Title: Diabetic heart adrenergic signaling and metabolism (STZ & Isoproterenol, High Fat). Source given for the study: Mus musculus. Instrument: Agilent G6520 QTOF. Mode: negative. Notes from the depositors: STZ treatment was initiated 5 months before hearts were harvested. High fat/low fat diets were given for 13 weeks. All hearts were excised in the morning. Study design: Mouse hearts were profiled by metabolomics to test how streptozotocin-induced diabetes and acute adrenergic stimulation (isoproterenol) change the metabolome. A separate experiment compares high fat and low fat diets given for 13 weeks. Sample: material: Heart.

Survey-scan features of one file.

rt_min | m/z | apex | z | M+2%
30.33 | 248.958 | 1.6e3 | - | -
30.38 | 289.043 | 2.3e3 | - | -
30.50 | 406.139 | 1.7e3 | - | -
30.50 | 196.892 | 1.5e3 | - | -
30.51 | 195.894 | 1.4e3 | - | -
30.55 | 465.107 | 1.6e3 | - | -
30.63 | 257.910 | 1.8e3 | - | -
30.68 | 259.906 | 1.3e3 | - | -
30.76 | 232.984 | 1.7e3 | - | -
30.76 | 174.046 | 1.3e3 | - | -
30.78 | 214.901 | 1.3e3 | - | -
30.79 | 285.080 | 1.7e3 | - | -
30.81 | 174.943 | 1.4e3 | - | -
30.88 | 208.058 | 1.7e3 | - | -
30.94 | 257.909 | 1.7e3 | - | -
30.94 | 265.131 | 1.4e3 | - | -
31.01 | 247.031 | 2.8e3 | - | -
31.03 | 465.103 | 1.4e3 | - | -
31.03 | 274.038 | 1.3e3 | - | -
31.04 | 249.022 | 1.4e3 | - | -
31.06 | 289.042 | 2.3e3 | - | -
31.18 | 234.908 | 1.7e3 | - | -
31.26 | 275.090 | 1.7e3 | - | -
31.36 | 367.224 | 1.3e3 | - | -
31.44 | 465.111 | 1.4e3 | - | -
31.59 | 325.013 | 1.9e3 | - | -
31.69 | 233.029 | 2.4e3 | - | -
31.72 | 195.894 | 1.4e3 | - | -
31.82 | 289.043 | 2.3e3 | - | -
31.86 | 367.220 | 1.4e3 | - | -
31.87 | 262.993 | 1.6e3 | - | -
31.96 | 465.106 | 1.5e3 | - | -
31.97 | 232.984 | 2.1e3 | - | -
32.14 | 248.958 | 1.7e3 | - | -
32.20 | 367.223 | 1.4e3 | - | -
32.25 | 325.010 | 2.1e3 | - | -
32.27 | 249.022 | 1.4e3 | - | -
32.52 | 332.252 | 1.3e3 | - | -
32.54 | 176.888 | 1.4e3 | - | -
32.64 | 599.205 | 1.6e3 | - | -
